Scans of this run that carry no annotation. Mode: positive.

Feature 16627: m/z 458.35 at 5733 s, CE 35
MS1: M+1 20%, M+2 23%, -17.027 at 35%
minor [up to 10%]	440.204	315.252	395.361	423.055	163.081	413.375	441.948
dominant [over 40%]	441.237

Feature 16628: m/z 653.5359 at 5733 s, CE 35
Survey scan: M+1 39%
minor [up to 10%]	345.398
intermediate [10 to 40%]	636.574	566.134	166.840	417.316	599.622	471.153
dominant [over 40%]	635.637	401.343

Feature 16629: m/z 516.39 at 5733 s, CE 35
minor [up to 10%]	291.283	480.445	467.272	448.974	373.959	477.886	432.520	181.084	470.518	463.424	393.150	335.283
intermediate [10 to 40%]	359.173
dominant [over 40%]	485.260

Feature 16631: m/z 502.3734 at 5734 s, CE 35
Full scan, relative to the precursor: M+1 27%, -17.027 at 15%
minor [up to 10%]	359.191	291.434
dominant [over 40%]	485.238

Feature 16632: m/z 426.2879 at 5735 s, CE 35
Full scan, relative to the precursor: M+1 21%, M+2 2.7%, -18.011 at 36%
minor [up to 10%]	281.136	372.949	344.924	377.343	131.950
intermediate [10 to 40%]	391.061	187.080	251.314	381.281	333.364	379.929	176.999
dominant [over 40%]	408.033	408.822

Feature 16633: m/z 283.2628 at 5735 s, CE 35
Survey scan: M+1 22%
minor [up to 10%]	199.063	225.109	135.073	149.031	176.968	163.181	185.077	108.901	123.036	153.048	191.190	213.072
dominant [over 40%]	265.144	247.275

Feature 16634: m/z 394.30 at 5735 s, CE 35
intermediate [10 to 40%]	347.954	175.086	353.277	207.072	345.233	188.932	306.106	327.663	155.088	362.410
dominant [over 40%]	377.107	322.165	375.788	376.414

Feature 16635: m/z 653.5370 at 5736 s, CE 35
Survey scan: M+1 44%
minor [up to 10%]	519.416	211.049	599.371	247.222	429.367	369.313	407.049	219.241	621.979	232.999	191.178	596.884
intermediate [10 to 40%]	389.282
dominant [over 40%]	635.636

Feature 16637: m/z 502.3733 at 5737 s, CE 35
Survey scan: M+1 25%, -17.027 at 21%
minor [up to 10%]	359.247
dominant [over 40%]	485.294

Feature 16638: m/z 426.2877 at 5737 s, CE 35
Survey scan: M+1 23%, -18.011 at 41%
minor [up to 10%]	352.293	263.319	245.202	357.816
intermediate [10 to 40%]	339.406	377.291	408.969	380.268	391.087	135.054	156.910	207.101	242.240
dominant [over 40%]	408.141

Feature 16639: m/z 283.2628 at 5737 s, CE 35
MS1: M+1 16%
minor [up to 10%]	135.044	225.104	120.996	171.050	185.091	149.060	195.057	123.009	129.043	169.016	191.089
intermediate [10 to 40%]	247.280	108.931
dominant [over 40%]	265.113

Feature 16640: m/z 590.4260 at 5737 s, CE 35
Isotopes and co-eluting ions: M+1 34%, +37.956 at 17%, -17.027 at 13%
minor [up to 10%]	447.397	335.019	291.225	529.253	412.681	327.075	467.544	220.825	441.238	494.295	275.073	555.098	573.851
dominant [over 40%]	573.214

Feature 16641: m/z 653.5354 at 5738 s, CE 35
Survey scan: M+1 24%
intermediate [10 to 40%]	407.340	372.948	426.290	443.313	565.667	579.491	371.396	333.380	455.467	523.832	354.115	636.186	594.765
dominant [over 40%]	635.578

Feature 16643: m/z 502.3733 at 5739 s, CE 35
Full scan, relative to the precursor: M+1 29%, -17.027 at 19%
minor [up to 10%]	359.240
dominant [over 40%]	485.246

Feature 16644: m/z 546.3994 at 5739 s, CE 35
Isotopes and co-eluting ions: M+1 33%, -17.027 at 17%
minor [up to 10%]	403.337	335.272	291.097	510.504	177.073	441.376	265.216
dominant [over 40%]	529.353

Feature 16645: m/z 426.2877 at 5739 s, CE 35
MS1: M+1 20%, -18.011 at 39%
minor [up to 10%]	284.120	298.128	357.882
intermediate [10 to 40%]	409.131	367.246	201.103	357.222	384.378	422.008	209.179	398.905
dominant [over 40%]	408.202	281.110	391.183

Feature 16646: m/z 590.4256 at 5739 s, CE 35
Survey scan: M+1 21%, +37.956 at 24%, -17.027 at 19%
minor [up to 10%]	523.573	341.176	485.414	291.263	422.804	529.256	483.465	247.019	342.991	266.789	335.225
intermediate [10 to 40%]	447.369
dominant [over 40%]	573.277

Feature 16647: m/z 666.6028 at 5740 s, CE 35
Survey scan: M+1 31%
minor [up to 10%]	646.547	647.174
intermediate [10 to 40%]	632.482	494.517	522.115	607.472	591.378	391.778	554.419	593.378	599.520	535.475	598.147
dominant [over 40%]	648.334

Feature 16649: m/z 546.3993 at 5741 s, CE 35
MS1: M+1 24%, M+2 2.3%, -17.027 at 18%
minor [up to 10%]	403.269	485.426	364.947	291.061	422.938	466.460	335.320	209.078	279.149
dominant [over 40%]	529.308

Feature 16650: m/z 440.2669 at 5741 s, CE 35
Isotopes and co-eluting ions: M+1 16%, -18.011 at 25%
minor [up to 10%]	297.160	425.457	189.096
intermediate [10 to 40%]	421.657	357.215	270.966	369.361	353.207	423.197	219.223	404.729	391.449	339.402
dominant [over 40%]	422.337

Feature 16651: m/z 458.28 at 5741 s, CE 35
minor [up to 10%]	314.952	424.186	425.227	133.088
intermediate [10 to 40%]	440.682
dominant [over 40%]	441.338

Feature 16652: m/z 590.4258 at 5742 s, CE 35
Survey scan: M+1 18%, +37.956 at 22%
minor [up to 10%]	291.288	467.057	573.889	447.412	572.317	379.115	485.381	270.997	265.288	423.508	554.396	255.217
dominant [over 40%]	573.254

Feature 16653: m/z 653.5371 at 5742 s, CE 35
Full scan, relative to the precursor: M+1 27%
minor [up to 10%]	384.981	465.285	612.151	636.740	407.308	417.158	523.378	401.711	215.117	303.240	599.825
intermediate [10 to 40%]	427.273	551.668
dominant [over 40%]	635.616

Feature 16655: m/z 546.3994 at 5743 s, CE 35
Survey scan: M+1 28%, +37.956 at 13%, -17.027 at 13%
minor [up to 10%]	403.175	334.891	511.345	308.988
intermediate [10 to 40%]	528.731
dominant [over 40%]	529.378

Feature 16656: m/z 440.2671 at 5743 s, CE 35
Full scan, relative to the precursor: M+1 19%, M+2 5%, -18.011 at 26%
minor [up to 10%]	253.110	259.200	331.288	295.176	183.214	126.952
intermediate [10 to 40%]	423.180	404.946	421.386	391.375	173.042	383.119	340.265
dominant [over 40%]	422.258

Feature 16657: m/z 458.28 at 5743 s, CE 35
minor [up to 10%]	427.267	409.285	315.131	329.378	439.659	395.478	368.759
dominant [over 40%]	441.263

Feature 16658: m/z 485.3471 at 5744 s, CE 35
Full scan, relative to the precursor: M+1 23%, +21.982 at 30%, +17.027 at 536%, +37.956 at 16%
minor [up to 10%]	378.732	372.386	252.785	444.828	468.208	190.983	449.895	219.235
intermediate [10 to 40%]	291.143	467.413	335.332	247.134	165.096
dominant [over 40%]	359.188

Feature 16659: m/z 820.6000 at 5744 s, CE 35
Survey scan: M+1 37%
minor [up to 10%]	414.863	525.059	373.224
intermediate [10 to 40%]	611.266	587.490	569.032	557.721	605.653	477.197	668.803	369.310
dominant [over 40%]	699.169	803.467	802.835

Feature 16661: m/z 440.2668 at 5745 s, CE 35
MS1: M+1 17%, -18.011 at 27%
minor [up to 10%]	163.060	291.027	353.168	340.922
intermediate [10 to 40%]	235.041	277.275	387.294	409.092	226.964	405.229	360.763	346.376	363.079
dominant [over 40%]	422.273

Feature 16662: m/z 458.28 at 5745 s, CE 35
minor [up to 10%]	440.249	409.097	315.184	439.342
dominant [over 40%]	441.325

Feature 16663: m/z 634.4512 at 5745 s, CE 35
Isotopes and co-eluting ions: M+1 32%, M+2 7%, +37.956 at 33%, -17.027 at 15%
minor [up to 10%]	603.435	491.168	554.491	412.926	575.192	334.859	574.339	578.478	585.272	573.447	606.010
intermediate [10 to 40%]	616.752	599.048
dominant [over 40%]	617.426

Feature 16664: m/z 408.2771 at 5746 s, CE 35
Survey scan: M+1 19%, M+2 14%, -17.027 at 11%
intermediate [10 to 40%]	278.982	273.247
dominant [over 40%]	373.011	389.893	365.337	391.266	368.438	354.769	376.927	153.029	267.246	359.008	227.076	265.273

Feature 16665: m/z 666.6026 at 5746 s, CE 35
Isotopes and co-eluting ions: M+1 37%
intermediate [10 to 40%]	610.758	599.308	324.188	596.794	299.023	649.421	205.120	485.989	498.189
dominant [over 40%]	648.243	525.623	586.400	638.584

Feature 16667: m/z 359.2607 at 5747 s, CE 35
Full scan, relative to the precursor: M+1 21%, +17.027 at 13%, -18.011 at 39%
minor [up to 10%]	265.248	247.247	342.149	315.355	253.223	233.253	210.844	208.936	164.859	223.119
intermediate [10 to 40%]	251.261
dominant [over 40%]	341.278

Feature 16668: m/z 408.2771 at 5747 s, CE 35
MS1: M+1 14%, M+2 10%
minor [up to 10%]	337.212	211.134	295.349	285.190	143.065	344.680
intermediate [10 to 40%]	196.990	287.144	359.038	391.025	373.375	265.214	367.175
dominant [over 40%]	390.188

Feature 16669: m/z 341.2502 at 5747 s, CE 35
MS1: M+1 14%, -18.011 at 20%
minor [up to 10%]	305.278	142.966	210.981	159.056	163.025	295.307	131.021	247.179	287.295	299.788	137.064	122.898	178.903
dominant [over 40%]	323.364

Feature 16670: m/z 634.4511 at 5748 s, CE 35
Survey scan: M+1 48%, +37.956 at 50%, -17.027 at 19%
minor [up to 10%]	299.251	291.328	351.168	467.689	353.246	252.966	381.410	371.197	361.397	535.546	199.973
dominant [over 40%]	617.338

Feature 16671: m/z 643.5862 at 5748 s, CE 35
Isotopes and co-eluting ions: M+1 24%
minor [up to 10%]	549.578	573.177
intermediate [10 to 40%]	437.148	625.957	457.102	596.755	539.167	343.045	427.306	511.620	607.247	616.798	409.040
dominant [over 40%]	625.182

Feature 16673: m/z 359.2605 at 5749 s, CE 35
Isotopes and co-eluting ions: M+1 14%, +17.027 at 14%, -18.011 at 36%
minor [up to 10%]	247.099	314.783	134.918	235.218	323.263	227.246
intermediate [10 to 40%]	251.191	265.318
dominant [over 40%]	341.264

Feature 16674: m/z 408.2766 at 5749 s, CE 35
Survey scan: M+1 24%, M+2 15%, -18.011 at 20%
minor [up to 10%]	209.067	123.083	165.210	169.092	197.181	337.759	166.987	342.915
intermediate [10 to 40%]	358.678	373.107	220.994	391.056	376.977
dominant [over 40%]	390.283

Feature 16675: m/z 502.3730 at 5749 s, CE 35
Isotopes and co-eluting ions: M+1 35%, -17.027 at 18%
minor [up to 10%]	360.259	359.233	390.351	176.961	467.331	436.818	290.245
dominant [over 40%]	486.232	485.251

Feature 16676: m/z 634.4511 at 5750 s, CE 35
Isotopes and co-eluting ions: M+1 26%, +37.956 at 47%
minor [up to 10%]	599.333	573.113	291.233	616.316	511.348	353.289	602.306	356.337	567.075	265.241	425.317	309.093	395.256
dominant [over 40%]	617.355

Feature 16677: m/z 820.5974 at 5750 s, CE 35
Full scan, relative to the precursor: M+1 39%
minor [up to 10%]	529.617	290.099	503.655	507.318	736.676	640.523
intermediate [10 to 40%]	528.949	547.480	737.723	699.285	350.939	534.477	776.554
dominant [over 40%]	803.440

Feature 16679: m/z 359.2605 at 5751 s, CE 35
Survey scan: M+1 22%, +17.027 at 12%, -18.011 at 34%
minor [up to 10%]	233.252	315.238	253.220	132.921	323.382
intermediate [10 to 40%]	251.252	265.321
dominant [over 40%]	341.261

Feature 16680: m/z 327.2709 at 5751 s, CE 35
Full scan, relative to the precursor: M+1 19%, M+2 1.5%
minor [up to 10%]	250.135	214.134	292.332	249.174	293.304	310.984	228.150	251.979	230.199	134.925	171.934
intermediate [10 to 40%]	297.161	279.193
dominant [over 40%]	310.197

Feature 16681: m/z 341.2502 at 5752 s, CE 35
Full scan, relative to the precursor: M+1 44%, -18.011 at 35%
minor [up to 10%]	168.843	247.161	211.105	145.119	251.217	305.218	245.133	172.916	133.099	135.081	193.189	215.220
intermediate [10 to 40%]	143.011
dominant [over 40%]	323.309

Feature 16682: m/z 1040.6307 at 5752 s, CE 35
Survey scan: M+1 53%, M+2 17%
minor [up to 10%]	311.135	399.171	405.150	611.547	331.364	835.390
intermediate [10 to 40%]	329.272	1004.065	419.334	919.097	529.184	996.804	593.534
dominant [over 40%]	1023.325

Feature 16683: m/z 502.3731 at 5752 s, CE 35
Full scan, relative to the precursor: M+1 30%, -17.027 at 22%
minor [up to 10%]	359.655	441.780	386.973	415.691	333.758	472.327	461.216	198.972	268.088	468.089	419.231	454.317	335.306
dominant [over 40%]	486.360

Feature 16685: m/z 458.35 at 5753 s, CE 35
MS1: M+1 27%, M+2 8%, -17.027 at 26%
minor [up to 10%]	439.944	315.189	365.928	190.138	449.001	383.998
dominant [over 40%]	441.257

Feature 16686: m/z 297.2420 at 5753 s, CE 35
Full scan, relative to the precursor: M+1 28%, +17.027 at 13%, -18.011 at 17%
minor [up to 10%]	239.187	197.094	221.075	138.928	261.165	237.159	253.166	243.243	156.949	251.238	187.104
dominant [over 40%]	279.242

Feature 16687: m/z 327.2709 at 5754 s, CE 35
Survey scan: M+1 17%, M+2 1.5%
minor [up to 10%]	279.189	228.159	292.312	311.053	250.140	282.290	214.218	128.858	249.112	200.180	136.850
intermediate [10 to 40%]	297.135
dominant [over 40%]	310.198

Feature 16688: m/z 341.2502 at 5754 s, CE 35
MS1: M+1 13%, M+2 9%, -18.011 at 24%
minor [up to 10%]	211.121	142.938	173.048	295.191	247.214	281.220	135.133	189.102	299.973	169.069	151.105	197.054	299.073
dominant [over 40%]	323.262

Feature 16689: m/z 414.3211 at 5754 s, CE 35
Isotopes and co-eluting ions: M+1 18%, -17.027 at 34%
minor [up to 10%]	365.402	177.183	339.888	340.989	358.398	354.246	248.972	371.352	378.713	336.164
dominant [over 40%]	397.304

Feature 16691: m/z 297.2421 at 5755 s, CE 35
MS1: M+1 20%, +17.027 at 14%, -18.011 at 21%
minor [up to 10%]	239.164	197.019	261.177	237.140	138.994	211.073	221.090	233.198	225.031
dominant [over 40%]	279.162

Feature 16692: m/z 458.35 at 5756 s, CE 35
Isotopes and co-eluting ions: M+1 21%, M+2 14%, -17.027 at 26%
minor [up to 10%]	440.011	315.239	409.088	427.295
dominant [over 40%]	441.325

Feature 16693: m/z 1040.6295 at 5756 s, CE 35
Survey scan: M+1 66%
minor [up to 10%]	533.322	901.435
intermediate [10 to 40%]	477.287	419.138	497.414	504.922	759.522	927.624	373.226	919.372	353.152	427.146	371.232
dominant [over 40%]	1023.517

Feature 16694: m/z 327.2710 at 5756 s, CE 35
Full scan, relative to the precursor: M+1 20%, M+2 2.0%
minor [up to 10%]	311.207	282.252	214.048	293.124	228.158	238.922	128.931	227.084	199.983	154.961	249.297
intermediate [10 to 40%]	297.169	279.081
dominant [over 40%]	310.228

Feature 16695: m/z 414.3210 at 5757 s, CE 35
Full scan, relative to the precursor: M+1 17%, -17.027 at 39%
minor [up to 10%]	368.212	365.332	270.999	370.797	340.813	351.215
dominant [over 40%]	397.162

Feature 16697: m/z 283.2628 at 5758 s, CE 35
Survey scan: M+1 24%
minor [up to 10%]	199.210	213.249	224.998	156.980	121.103	171.099	185.038	227.092	135.137	148.997	165.093	137.096
intermediate [10 to 40%]	247.222
dominant [over 40%]	265.264

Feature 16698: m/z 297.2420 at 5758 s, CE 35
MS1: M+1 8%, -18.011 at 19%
minor [up to 10%]	239.186	139.032	237.201	213.056	197.013	136.896	281.289	96.910	123.161	182.897	225.152
dominant [over 40%]	279.132

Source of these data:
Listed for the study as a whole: food metagenome, blank sample
Instrument: LTQ-FT (Thermo Fisher Scientific)
Sample: food: Yogurt; organism: food metagenome
Project: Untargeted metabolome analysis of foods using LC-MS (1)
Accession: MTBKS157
